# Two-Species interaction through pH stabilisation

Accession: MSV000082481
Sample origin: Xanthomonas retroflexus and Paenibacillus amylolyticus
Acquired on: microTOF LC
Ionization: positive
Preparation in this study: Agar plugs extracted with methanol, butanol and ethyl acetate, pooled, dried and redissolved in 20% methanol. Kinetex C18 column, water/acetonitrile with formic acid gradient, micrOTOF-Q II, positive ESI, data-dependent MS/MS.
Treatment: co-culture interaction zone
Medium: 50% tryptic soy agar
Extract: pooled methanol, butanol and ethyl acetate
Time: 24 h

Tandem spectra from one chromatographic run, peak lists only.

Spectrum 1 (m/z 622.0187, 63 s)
```text
    558.018/34
    541.009/13
    540.007/100
    477.988/44
    475.993/20
    455.990/17
    415.974/25
    413.974/18
    393.974/27
    331.955/20
    329.960/12
    309.956/15
    290.929/12
    269.939/14
```

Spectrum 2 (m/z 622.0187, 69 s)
```text
    558.015/31
    541.004/13
    540.008/100
    477.990/38
    475.991/18
    455.986/23
    415.974/14
    413.979/17
    393.972/29
    351.965/9
    331.958/29
    289.948/13
    269.939/9
    125.996/10
```

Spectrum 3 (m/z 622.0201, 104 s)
```text
    558.018/30
    541.010/16
    540.006/100
    477.988/45
    475.995/29
    457.974/12
    455.988/18
    415.976/21
    413.980/27
    393.970/34
    351.968/12
    331.956/22
    329.963/12
    289.947/12
```

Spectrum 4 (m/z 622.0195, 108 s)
```text
    558.014/31
    541.011/9
    540.005/100
    477.990/40
    475.993/23
    455.987/22
    415.974/16
    413.979/18
    393.972/23
    331.954/22
    289.947/14
    287.948/10
    246.925/10
    245.942/10
```

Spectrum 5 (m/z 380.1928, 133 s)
```text
    376.184/7
    375.184/29
    316.184/6
    315.181/37
    273.142/11
    272.139/100
    255.114/13
    227.118/10
    213.092/11
    200.154/13
    195.080/6
    183.131/10
    147.082/6
    130.054/12
```

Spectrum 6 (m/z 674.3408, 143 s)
```text
    505.246/2
    504.244/8
    408.197/2
    407.193/5
    268.167/6
    261.126/12
    245.135/14
    244.132/100
    234.135/3
    233.132/16
    227.102/5
    226.123/2
    171.114/2
    147.081/8
```

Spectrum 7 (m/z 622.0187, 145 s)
```text
    558.015/25
    541.008/16
    540.007/100
    477.989/34
    475.992/24
    415.979/10
    413.978/16
    393.972/24
    351.966/10
    331.956/21
    289.942/16
    287.950/10
    204.977/10
    189.088/10
```

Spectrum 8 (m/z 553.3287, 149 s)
```text
    553.336/2
    343.199/3
    310.215/3
    292.209/2
    246.135/2
    245.136/12
    244.134/100
    227.108/5
    212.151/2
    211.148/26
    197.132/2
    183.153/8
    169.136/2
    147.081/8
```

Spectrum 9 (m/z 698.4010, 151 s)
```text
    528.301/28
    482.296/8
    383.227/12
    319.169/9
    318.168/43
    313.196/21
    312.195/100
    294.185/22
    268.167/20
    218.124/7
    217.122/59
    211.149/43
    183.153/26
    171.113/7
```

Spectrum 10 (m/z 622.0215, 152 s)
```text
    622.029/100
    558.021/6
    541.013/2
    540.007/18
    477.988/9
    475.988/4
    455.986/3
    415.972/3
    413.977/2
    393.970/4
    351.965/2
    331.952/3
    287.949/2
    269.941/2
```

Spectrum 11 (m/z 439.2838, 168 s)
```text
    327.213/13
    326.211/84
    230.162/20
    229.159/100
    212.149/4
    211.150/29
    195.118/3
    184.155/3
    183.154/26
    155.088/3
    129.107/3
    126.058/3
    116.078/3
    98.064/3
```

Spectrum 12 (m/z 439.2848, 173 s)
```text
    327.210/12
    326.209/70
    302.151/4
    230.162/15
    229.158/100
    212.149/6
    211.147/39
    195.116/3
    184.155/4
    183.152/28
    129.107/3
    126.058/5
    116.076/4
    98.063/3
```

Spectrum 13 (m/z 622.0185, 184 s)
```text
    558.014/36
    540.007/100
    477.990/50
    475.991/28
    455.988/13
    415.973/15
    413.977/29
    393.973/29
    331.956/23
    326.209/15
    291.936/13
    289.948/20
    263.140/14
    197.132/18
```

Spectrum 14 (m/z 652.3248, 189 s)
```text
    539.246/4
    442.200/11
    374.209/7
    356.197/4
    280.140/16
    279.139/100
    261.127/11
    234.131/3
    233.132/11
    229.159/3
    212.152/4
    211.147/32
    183.153/14
    136.080/7
```

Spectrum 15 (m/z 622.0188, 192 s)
```text
    558.016/24
    541.005/17
    540.008/100
    477.988/39
    475.996/20
    474.207/10
    455.991/16
    415.971/20
    413.980/16
    393.971/29
    351.962/10
    331.953/17
    326.205/10
    267.945/11
```

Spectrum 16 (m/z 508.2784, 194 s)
```text
    365.221/42
    338.228/19
    337.225/100
    261.126/23
    252.138/39
    245.141/17
    244.168/94
    240.174/18
    233.131/23
    229.157/17
    217.136/63
    183.153/43
    155.085/56
    136.080/50
```

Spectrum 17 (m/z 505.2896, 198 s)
```text
    365.222/41
    338.228/14
    337.227/100
    261.128/25
    252.138/37
    245.137/21
    244.170/93
    240.175/26
    233.134/27
    226.159/15
    217.139/57
    183.153/33
    155.087/50
    136.080/34
```

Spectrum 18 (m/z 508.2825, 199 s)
```text
    365.223/47
    338.232/18
    337.227/100
    261.128/24
    252.138/51
    245.142/19
    244.170/90
    240.175/21
    233.134/30
    217.138/71
    183.153/33
    155.086/35
    147.117/19
    136.080/32
```

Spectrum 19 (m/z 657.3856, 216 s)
```text
    459.260/3
    362.200/3
    361.198/22
    360.195/100
    298.215/3
    296.202/2
    280.202/2
    264.146/9
    263.143/55
    199.148/12
    197.131/4
    195.117/3
    171.153/8
    169.136/2
```

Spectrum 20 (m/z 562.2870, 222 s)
```text
    536.287/22
    489.233/10
    389.219/16
    373.226/15
    326.175/18
    264.148/14
    263.143/100
    261.124/10
    245.130/14
    226.157/40
    217.139/12
    169.138/15
    129.106/16
    120.084/31
```

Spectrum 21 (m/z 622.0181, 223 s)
```text
    558.017/39
    541.010/13
    540.008/100
    477.986/28
    475.993/22
    455.982/15
    415.973/12
    413.975/14
    393.974/32
    318.183/23
    289.947/14
    261.164/14
    233.170/18
    189.091/14
```

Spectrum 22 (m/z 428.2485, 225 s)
```text
    398.247/12
    397.245/55
    395.267/16
    369.253/15
    299.181/17
    298.180/100
    296.201/39
    280.170/30
    263.144/43
    200.115/11
    199.111/57
    197.133/47
    171.117/27
    169.137/29
```

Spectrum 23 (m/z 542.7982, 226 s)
```text
    397.241/7
    361.198/15
    360.194/46
    331.162/12
    298.181/11
    296.199/29
    280.170/9
    264.146/23
    263.143/100
    230.118/29
    226.156/7
    197.131/31
    195.087/10
    169.137/24
```

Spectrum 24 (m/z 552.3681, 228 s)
```text
    439.290/2
    421.284/2
    360.193/3
    342.239/4
    324.231/9
    306.221/4
    263.141/4
    230.160/14
    229.158/100
    212.151/6
    211.148/56
    184.155/3
    183.153/26
    126.060/2
```

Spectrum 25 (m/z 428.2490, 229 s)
```text
    398.251/12
    397.247/52
    369.255/14
    299.183/9
    298.181/100
    296.201/45
    280.167/26
    264.147/14
    263.143/42
    236.145/10
    199.113/36
    197.132/51
    171.118/26
    169.136/24
```

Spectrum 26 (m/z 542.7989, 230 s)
```text
    360.194/34
    331.166/10
    298.178/10
    296.196/11
    280.172/9
    264.146/25
    263.142/100
    245.132/10
    240.140/9
    230.118/10
    226.158/15
    197.130/21
    169.138/23
    120.086/12
```

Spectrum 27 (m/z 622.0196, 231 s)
```text
    558.013/34
    540.008/100
    477.990/41
    475.994/15
    455.988/15
    415.976/14
    413.975/12
    393.972/23
    351.967/15
    331.954/17
    289.947/16
    189.090/20
    183.153/12
    129.103/12
```

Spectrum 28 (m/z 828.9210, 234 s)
```text
    673.340/9
    645.345/5
    526.269/9
    436.255/6
    434.205/17
    406.211/7
    395.231/9
    342.188/16
    341.185/100
    323.174/7
    244.133/29
    226.123/20
    209.095/8
    115.090/6
```

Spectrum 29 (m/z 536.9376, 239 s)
```text
    389.200/23
    376.171/15
    326.177/18
    264.148/18
    263.143/100
    245.133/27
    240.137/24
    226.159/63
    217.137/35
    197.131/16
    169.137/24
    136.077/22
    129.106/37
    120.084/19
```

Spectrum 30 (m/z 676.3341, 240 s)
```text
    389.217/8
    376.170/18
    326.175/10
    264.146/14
    263.142/100
    245.133/9
    229.108/5
    226.158/31
    217.137/14
    209.098/8
    201.111/6
    197.132/7
    166.091/6
    120.084/7
```

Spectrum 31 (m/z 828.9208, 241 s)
```text
    673.338/11
    645.347/6
    531.260/6
    526.268/9
    434.207/20
    406.213/7
    395.231/10
    342.190/18
    341.186/100
    323.175/8
    245.135/7
    244.133/35
    226.123/18
    209.097/8
```

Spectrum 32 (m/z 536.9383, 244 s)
```text
    389.200/20
    372.176/13
    326.175/18
    264.147/21
    263.142/100
    258.147/14
    245.132/33
    240.139/25
    226.159/52
    217.139/29
    197.132/19
    169.136/24
    136.081/18
    129.106/36
```

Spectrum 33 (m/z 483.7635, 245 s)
```text
    409.210/23
    395.267/32
    393.250/16
    381.216/26
    360.194/40
    310.143/29
    296.201/79
    292.132/16
    264.144/23
    263.142/100
    198.136/13
    197.131/78
    169.137/57
    140.075/15
```

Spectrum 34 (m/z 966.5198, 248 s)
```text
    607.345/3
    509.280/5
    508.277/24
    480.283/5
    459.260/3
    410.212/5
    409.210/21
    381.216/8
    361.197/24
    360.195/100
    310.143/5
    264.147/3
    263.142/23
    169.136/4
```

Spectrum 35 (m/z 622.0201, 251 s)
```text
    558.020/35
    541.017/11
    540.010/100
    477.991/48
    475.996/27
    455.987/22
    415.973/20
    413.983/18
    393.975/23
    351.966/12
    331.957/19
    291.940/11
    289.948/12
    267.946/17
```

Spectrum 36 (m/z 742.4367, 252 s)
```text
    512.287/30
    484.293/21
    442.309/19
    441.309/84
    399.205/30
    324.232/47
    302.154/25
    284.146/28
    263.145/21
    231.175/48
    217.138/23
    211.149/100
    183.154/40
    155.085/36
```

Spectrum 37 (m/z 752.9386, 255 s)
```text
    751.430/3
    638.350/5
    537.304/3
    362.201/3
    361.194/25
    360.193/100
    308.199/6
    264.144/11
    263.142/55
    211.148/6
    197.131/3
    195.115/4
    183.153/3
    169.136/3
```

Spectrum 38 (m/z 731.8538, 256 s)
```text
    714.378/7
    487.201/5
    409.214/5
    389.220/10
    340.133/14
    326.172/10
    264.144/19
    263.142/100
    245.126/8
    226.158/41
    217.135/24
    209.095/7
    167.086/5
    166.087/11
```

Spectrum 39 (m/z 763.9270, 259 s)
```text
    751.437/3
    707.398/3
    537.306/4
    409.240/3
    362.201/4
    361.196/27
    360.193/100
    308.198/5
    264.145/9
    263.142/49
    211.148/5
    197.132/3
    195.113/5
    183.153/4
```

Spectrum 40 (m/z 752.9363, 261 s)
```text
    638.354/4
    620.339/2
    537.303/3
    409.245/4
    361.197/23
    360.194/100
    308.199/5
    264.145/9
    263.142/51
    211.149/4
    197.132/3
    195.117/3
    183.154/3
    126.059/3
```

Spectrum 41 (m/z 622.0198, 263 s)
```text
    558.017/49
    541.003/12
    540.008/100
    477.992/34
    475.997/15
    455.986/29
    415.979/12
    413.976/19
    393.972/23
    373.962/9
    331.956/32
    311.953/12
    269.941/8
    247.939/9
```

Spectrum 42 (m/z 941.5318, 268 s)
```text
    730.376/13
    441.309/31
    422.170/18
    421.172/62
    310.214/12
    293.132/19
    292.132/100
    275.106/16
    231.174/23
    211.148/18
    197.131/16
    181.100/26
    169.137/12
    136.081/26
```

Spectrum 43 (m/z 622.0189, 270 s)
```text
    558.019/23
    541.009/16
    540.008/100
    477.988/29
    475.994/28
    455.990/15
    415.975/14
    413.975/21
    393.972/33
    351.968/10
    331.960/18
    290.936/8
    269.940/8
    227.927/9
```

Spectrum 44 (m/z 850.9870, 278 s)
```text
    607.306/12
    550.288/29
    441.309/26
    438.208/24
    437.205/100
    410.218/12
    409.210/59
    338.138/51
    324.231/15
    231.175/53
    211.148/33
    197.132/12
    183.153/18
    169.138/35
```

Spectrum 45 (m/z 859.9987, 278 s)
```text
    607.308/15
    550.287/33
    441.308/41
    438.207/26
    437.204/100
    410.215/16
    409.211/55
    338.137/49
    324.229/16
    231.175/63
    211.149/29
    197.131/14
    183.153/22
    169.138/46
```

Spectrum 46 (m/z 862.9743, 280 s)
```text
    607.308/13
    550.287/28
    441.308/36
    438.208/36
    437.204/100
    410.216/17
    409.210/62
    338.137/52
    324.230/19
    231.174/67
    211.148/32
    197.131/17
    183.153/21
    169.137/48
```

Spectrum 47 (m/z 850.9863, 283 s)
```text
    551.290/13
    550.287/24
    441.305/33
    438.207/31
    437.204/100
    410.217/15
    409.209/75
    338.136/71
    324.231/22
    231.172/68
    211.147/50
    197.131/16
    183.153/30
    169.136/62
```

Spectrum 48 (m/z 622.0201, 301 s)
```text
    558.017/33
    541.008/17
    540.007/100
    477.985/51
    475.995/29
    455.987/28
    415.970/12
    413.976/19
    393.971/27
    373.964/10
    351.957/11
    331.957/16
    289.946/16
    125.996/10
```

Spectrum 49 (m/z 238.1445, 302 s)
```text
    238.145/16
    179.126/14
    178.125/100
    162.097/6
    150.134/6
    148.078/45
    137.101/5
    136.116/19
    119.087/6
    109.069/7
    108.084/7
```

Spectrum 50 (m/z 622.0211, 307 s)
```text
    622.028/100
    558.013/7
    541.004/3
    540.008/15
    477.985/9
    475.998/4
    455.987/3
    415.971/3
    413.976/3
    393.973/5
    331.953/3
    291.942/3
    289.945/2
    269.940/2
```

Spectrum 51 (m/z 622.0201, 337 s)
```text
    558.018/32
    540.006/100
    477.990/36
    475.995/27
    457.976/11
    455.987/19
    415.977/12
    413.980/15
    393.970/23
    351.963/10
    331.958/21
    329.959/15
    289.944/15
    125.994/10
```

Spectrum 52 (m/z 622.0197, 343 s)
```text
    558.018/32
    540.007/100
    477.986/36
    475.999/24
    455.985/25
    415.969/19
    413.980/21
    393.974/26
    351.962/15
    331.952/20
    329.964/12
    289.943/19
    269.942/14
    245.941/15
```

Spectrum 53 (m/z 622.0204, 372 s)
```text
    622.029/100
    558.019/6
    541.007/2
    540.004/18
    477.985/8
    475.993/5
    455.987/3
    415.971/4
    413.980/4
    393.971/7
    351.965/3
    331.960/3
    289.948/4
    269.938/2
```

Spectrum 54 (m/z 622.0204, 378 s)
```text
    558.015/29
    541.004/11
    540.008/100
    477.990/40
    475.992/22
    455.992/17
    415.974/14
    413.978/23
    393.974/21
    351.962/13
    333.949/10
    331.957/20
    291.940/10
    289.952/16
```

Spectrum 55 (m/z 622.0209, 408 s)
```text
    622.030/100
    558.018/4
    540.004/21
    477.986/5
    475.996/6
    455.990/3
    415.972/3
    413.979/2
    393.971/4
    333.950/2
    331.959/3
    289.946/2
    287.955/3
    245.938/2
```

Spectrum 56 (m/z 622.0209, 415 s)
```text
    622.030/100
    558.022/5
    540.005/19
    477.990/6
    475.994/4
    455.988/4
    415.973/3
    413.981/3
    411.987/2
    393.974/5
    351.967/2
    347.121/2
    331.956/6
    289.943/4
```

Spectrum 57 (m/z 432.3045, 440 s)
```text
    432.311/10
    388.318/4
    387.310/32
    386.308/100
    284.261/3
    264.131/3
    246.115/9
    219.125/10
    218.121/53
    200.111/13
    173.120/4
    172.116/17
    119.082/4
    91.057/3
```

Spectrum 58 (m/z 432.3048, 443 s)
```text
    432.307/13
    388.315/4
    387.308/35
    386.307/100
    284.260/2
    264.127/4
    246.114/8
    219.123/6
    218.120/47
    201.114/2
    200.110/12
    182.104/2
    172.116/13
    119.081/3
```

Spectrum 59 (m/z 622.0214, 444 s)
```text
    622.027/100
    558.013/5
    541.007/2
    540.004/19
    477.988/7
    455.981/5
    415.973/2
    413.973/3
    393.973/6
    373.968/2
    351.961/3
    331.955/2
    289.945/4
```

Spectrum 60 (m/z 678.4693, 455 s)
```text
    292.238/33
    291.235/100
    289.253/7
    273.228/9
    248.212/12
    247.208/91
    209.121/10
    177.117/17
    165.095/14
    163.116/11
    149.102/6
    147.083/9
    133.090/13
    121.068/15
```

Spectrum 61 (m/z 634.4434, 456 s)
```text
    335.262/9
    292.238/19
    291.235/100
    248.212/22
    247.208/90
    209.119/9
    193.125/7
    177.115/10
    165.094/11
    163.113/5
    149.105/5
    147.087/13
    133.090/15
    121.070/14
```

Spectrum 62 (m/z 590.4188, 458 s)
```text
    335.263/4
    292.240/19
    291.234/100
    248.213/24
    247.209/93
    209.120/12
    177.118/15
    165.094/24
    147.085/10
    135.088/5
    133.089/14
    121.070/18
```

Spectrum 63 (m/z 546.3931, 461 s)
```text
    403.232/6
    292.237/15
    291.234/78
    248.213/17
    247.209/100
    209.119/10
    177.121/9
    165.094/26
    163.114/5
    147.082/12
    135.084/5
    133.089/10
    121.070/19
```

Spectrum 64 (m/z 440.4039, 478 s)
```text
    440.409/16
    394.369/3
    342.326/4
    341.328/24
    340.323/100
    301.298/6
    300.295/11
    284.271/6
    283.266/62
    102.094/4
```

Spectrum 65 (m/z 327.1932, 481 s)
```text
    186.226/64
    120.091/13
    119.089/100
```

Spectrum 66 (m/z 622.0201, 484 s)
```text
    558.016/43
    540.006/100
    477.992/59
    475.997/22
    455.990/38
    415.976/17
    413.980/26
    393.970/37
    351.968/18
    349.180/19
    331.954/17
    297.243/34
    247.935/17
```

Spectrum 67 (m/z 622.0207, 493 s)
```text
    622.028/100
    558.016/8
    541.004/3
    540.008/13
    477.988/6
    475.990/5
    455.991/3
    425.219/3
    415.971/3
    413.976/4
    393.975/6
    351.965/3
    331.952/4
```

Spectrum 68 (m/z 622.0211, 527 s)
```text
    622.029/100
    558.017/5
    540.006/19
    477.987/11
    475.993/5
    457.978/3
    455.991/5
    415.974/3
    413.972/4
    393.969/5
    331.957/4
```

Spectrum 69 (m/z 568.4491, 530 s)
```text
    568.455/7
    395.373/1
    394.368/6
    370.358/3
    369.357/25
    368.355/100
    329.322/2
    328.325/3
    312.301/6
    311.296/28
    123.122/4
    102.096/3
```

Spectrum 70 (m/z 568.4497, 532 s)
```text
    568.456/8
    394.365/6
    370.361/3
    369.359/22
    368.354/100
    312.300/3
    311.296/24
    123.120/5
    102.094/4
```

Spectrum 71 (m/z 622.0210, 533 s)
```text
    622.029/100
    558.014/4
    540.006/17
    477.991/9
    475.994/5
    455.990/3
    415.972/3
    413.978/3
    393.975/6
    331.960/3
    311.954/3
    291.941/3
    289.943/3
    269.943/5
```

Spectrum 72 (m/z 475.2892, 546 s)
```text
    364.178/18
    363.174/62
    325.129/3
    308.115/16
    307.112/95
    252.052/11
    251.050/100
```

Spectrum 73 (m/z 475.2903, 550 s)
```text
    419.233/3
    364.176/17
    363.174/59
    309.121/4
    308.116/17
    307.112/100
    252.054/10
    251.049/94
    147.117/3
```

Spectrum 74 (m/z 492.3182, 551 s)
```text
    420.236/3
    419.235/13
    365.176/3
    364.176/24
    363.173/100
    308.116/11
    307.111/55
    252.053/6
    251.049/43
```

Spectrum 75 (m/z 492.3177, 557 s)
```text
    420.232/5
    419.233/10
    365.175/6
    364.178/28
    363.173/100
    308.114/10
    307.110/53
    252.052/6
    251.048/42
```

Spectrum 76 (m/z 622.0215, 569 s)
```text
    622.029/100
    558.019/6
    540.006/18
    477.985/9
    475.992/5
    455.994/3
    415.972/3
    413.971/3
    393.974/6
    331.956/3
```

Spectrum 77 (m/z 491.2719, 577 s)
```text
    474.311/4
    419.250/14
    418.253/27
    379.154/5
    364.186/3
    363.186/25
    362.188/100
    323.090/9
    307.124/7
    306.128/30
    267.029/12
    251.057/3
    250.064/14
```

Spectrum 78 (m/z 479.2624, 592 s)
```text
    479.269/100
    436.414/22
    403.231/7
    402.223/5
    184.137/8
```

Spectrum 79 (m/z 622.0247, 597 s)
```text
    622.029/100
    558.019/6
    540.005/23
    477.988/6
    475.994/5
    455.982/5
    413.975/5
    393.971/3
    331.955/4
    289.947/3
```

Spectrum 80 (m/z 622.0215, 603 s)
```text
    622.029/100
    558.017/4
    540.009/16
    477.981/5
    476.001/4
    455.987/3
    413.974/6
    393.976/3
    331.957/2
```

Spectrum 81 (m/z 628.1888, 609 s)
```text
    359.029/25
    357.070/19
    356.072/42
    355.071/100
    341.020/13
    300.066/12
    299.064/56
    286.012/12
    285.012/45
    281.055/21
    267.002/21
    225.047/31
    223.067/50
    207.036/9
```

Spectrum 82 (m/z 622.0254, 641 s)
```text
    622.026/100
    558.014/6
    540.002/16
    477.988/6
    475.994/3
    455.989/3
    415.971/4
    413.973/6
    393.971/3
    375.208/3
    331.957/4
    269.940/2
```

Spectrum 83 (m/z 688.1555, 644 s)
```text
    361.027/18
    360.031/45
    359.030/93
    357.069/30
    356.073/51
    355.070/100
    342.022/16
    341.021/38
    299.064/50
    285.011/74
    281.054/26
    267.003/23
    225.049/51
    223.067/63
```

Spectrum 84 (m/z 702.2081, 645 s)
```text
    429.089/11
    360.031/11
    359.030/33
    357.070/14
    356.072/30
    355.072/100
    341.019/18
    300.065/10
    299.064/42
    285.012/28
    281.055/19
    267.002/13
    225.047/18
    223.068/33
```

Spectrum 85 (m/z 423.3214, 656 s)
```text
    423.326/100
    421.336/5
```

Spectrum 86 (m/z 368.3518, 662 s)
```text
    284.295/10
    201.169/11
    200.167/100
    183.159/8
    182.158/55
    158.123/6
    144.104/20
    126.096/15
    116.078/5
```

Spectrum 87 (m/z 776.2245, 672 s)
```text
    429.090/11
    371.102/13
    360.030/12
    359.030/31
    357.069/15
    356.072/34
    355.071/100
    341.019/18
    300.066/11
    299.063/44
    285.012/26
    281.055/18
    225.048/13
    223.067/28
```

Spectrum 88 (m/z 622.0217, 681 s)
```text
    622.028/100
    558.027/5
    540.005/19
    537.313/9
    477.991/8
    313.179/8
```

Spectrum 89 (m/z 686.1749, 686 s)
```text
    429.086/11
    359.033/16
    357.069/14
    356.073/41
    355.071/100
    301.062/10
    300.065/20
    299.064/92
    285.011/42
    281.054/34
    267.002/12
    225.047/45
    223.067/71
    207.038/13
```

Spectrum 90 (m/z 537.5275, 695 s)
```text
    300.310/3
    299.306/10
    283.283/17
    282.282/100
    281.300/11
```

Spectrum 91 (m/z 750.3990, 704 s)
```text
    712.380/18
    711.381/44
    710.383/41
    709.381/100
    695.348/2
    694.354/4
    693.346/7
    530.371/2
    166.101/7
    165.115/3
```
